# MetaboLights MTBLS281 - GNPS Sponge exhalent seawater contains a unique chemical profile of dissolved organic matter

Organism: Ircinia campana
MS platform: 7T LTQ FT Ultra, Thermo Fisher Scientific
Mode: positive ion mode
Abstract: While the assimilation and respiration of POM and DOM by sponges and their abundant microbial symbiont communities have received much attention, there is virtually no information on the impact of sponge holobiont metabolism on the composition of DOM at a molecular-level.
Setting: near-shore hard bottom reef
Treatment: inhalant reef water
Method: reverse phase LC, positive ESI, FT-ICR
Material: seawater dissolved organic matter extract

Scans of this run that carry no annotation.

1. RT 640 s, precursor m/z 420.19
mz|Relative %
322.188|39
358.143|9
374.187|11
376.207|43
377.171|9
384.117|12
385.253|10
401.305|13
402.171|100
403.135|15

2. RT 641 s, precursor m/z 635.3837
mz|Relative %
309.187|8
547.204|7
573.320|7
591.174|26
599.114|23
600.311|8
605.275|12
617.151|100
618.197|26
625.884|9

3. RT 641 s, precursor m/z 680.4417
mz|Relative %
265.091|6
309.117|7
591.424|6
635.247|100
636.192|15
637.296|6
644.258|18
650.337|7
662.157|59
663.052|22

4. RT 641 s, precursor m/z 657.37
mz|Relative %
577.304|3
611.201|3
613.267|7
620.866|4
621.391|2
622.203|3
627.177|4
639.152|27
640.123|11
657.375|100

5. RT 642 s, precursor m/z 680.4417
mz|Relative %
221.084|6
591.242|7
619.324|7
635.162|100
636.202|42
637.119|9
645.139|10
651.355|10
663.196|62
664.225|16

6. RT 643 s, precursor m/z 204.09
mz|Relative %
125.910|39
137.970|11
144.073|5
158.063|6
159.861|10
161.932|5
167.954|25
175.931|7
186.021|100
187.064|5

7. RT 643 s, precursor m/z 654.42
mz|Relative %
526.284|5
574.275|5
593.185|4
610.216|13
618.299|15
619.051|9
624.254|8
635.651|4
636.216|100
637.208|74

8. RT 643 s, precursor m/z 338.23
mz|Relative %
278.172|10
292.113|11
294.125|5
302.170|16
303.198|6
308.192|7
310.212|5
320.215|100
321.073|14
338.233|8

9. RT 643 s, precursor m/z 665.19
mz|Relative %
605.318|8
620.434|12
621.324|14
629.060|14
635.304|9
646.319|40
647.147|100
648.050|13
655.620|8
656.317|11

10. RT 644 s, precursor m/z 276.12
mz|Relative %
205.971|8
216.121|10
230.116|13
232.053|12
234.227|9
244.106|9
248.122|11
257.139|12
258.130|100
259.006|7

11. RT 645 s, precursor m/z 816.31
mz|Relative %
749.412|11
754.106|8
762.723|8
768.596|10
772.134|12
780.094|12
786.250|11
797.489|15
798.165|100
807.609|6

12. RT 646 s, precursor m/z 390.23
mz|Relative %
201.986|4
220.121|26
267.084|5
328.267|10
330.216|12
346.243|100
347.181|4
354.171|4
372.169|33
372.987|5

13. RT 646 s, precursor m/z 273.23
mz|Relative %
127.971|52
160.964|3
182.077|8
214.140|26
227.067|7
229.102|8
237.135|11
245.053|6
255.113|100
256.076|8

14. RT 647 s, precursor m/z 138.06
mz|Relative %
68.986|6
93.044|9
95.038|22
95.854|100
96.864|22
110.990|5
119.911|42
120.909|11

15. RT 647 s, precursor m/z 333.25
mz|Relative %
273.216|18
285.168|15
287.075|4
289.149|2
297.074|9
303.168|100
315.069|31
316.203|3

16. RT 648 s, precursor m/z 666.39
mz|Relative %
606.353|5
620.177|7
622.126|14
623.445|4
630.276|20
631.240|13
636.112|17
648.127|100
649.170|95
656.677|4

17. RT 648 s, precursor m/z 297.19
mz|Relative %
108.968|23
144.938|16
154.942|24
172.948|39
203.134|17
237.131|100
251.032|27
278.175|26
279.124|94
280.099|20

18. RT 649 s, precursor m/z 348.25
mz|Relative %
259.152|5
274.295|5
286.204|6
288.208|7
302.160|12
304.140|11
312.190|12
318.234|8
330.239|100
331.063|19

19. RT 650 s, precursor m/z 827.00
mz|Relative %
773.177|11
782.147|24
783.033|17
790.474|21
794.317|9
795.669|16
796.330|19
797.107|17
808.330|100
809.279|82

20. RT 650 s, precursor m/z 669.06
mz|Relative %
605.541|8
624.389|12
625.289|21
632.261|17
633.212|19
637.297|7
639.237|14
650.282|77
651.149|100
659.240|8

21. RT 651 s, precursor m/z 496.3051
mz|Relative %
208.170|47
271.100|16
340.178|10
422.356|11
436.193|11
452.245|27
460.162|13
477.675|8
478.246|100
479.304|25

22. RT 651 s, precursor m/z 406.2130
mz|Relative %
216.029|11
308.226|46
344.206|12
352.219|8
360.176|9
370.246|12
376.178|100
377.220|17
388.189|78
389.201|10

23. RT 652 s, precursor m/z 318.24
mz|Relative %
229.228|14
241.207|16
272.182|13
274.152|11
282.027|10
283.241|9
288.241|14
289.105|41
300.173|100
301.159|31

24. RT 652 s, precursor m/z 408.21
mz|Relative %
216.124|11
310.201|35
362.257|12
364.126|9
372.191|16
378.167|73
379.261|12
389.329|21
390.184|100
391.178|17

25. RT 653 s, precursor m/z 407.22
mz|Relative %
309.182|21
310.232|22
363.224|14
371.163|20
376.153|26
377.251|84
378.157|64
388.249|34
389.162|100
390.164|29

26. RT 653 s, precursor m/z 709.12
mz|Relative %
593.465|10
647.214|15
662.254|10
664.269|10
665.276|18
672.230|9
673.210|13
679.477|19
690.345|74
691.173|100

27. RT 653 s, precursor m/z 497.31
mz|Relative %
208.205|9
209.197|5
435.368|8
453.300|18
454.300|5
461.223|15
462.158|6
467.175|15
479.181|100
480.173|19

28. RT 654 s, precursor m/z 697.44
mz|Relative %
635.017|6
649.233|3
651.237|4
653.335|7
661.031|13
662.162|5
667.220|6
679.118|79
680.220|100
681.956|3

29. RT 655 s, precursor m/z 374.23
mz|Relative %
246.968|8
328.109|15
329.040|11
330.229|82
338.044|13
338.981|11
344.129|29
355.279|17
356.119|100
357.169|29

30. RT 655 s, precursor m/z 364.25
mz|Relative %
316.184|6
318.191|14
320.075|11
328.162|9
329.185|9
333.268|15
334.134|18
345.322|20
346.144|100
347.149|30
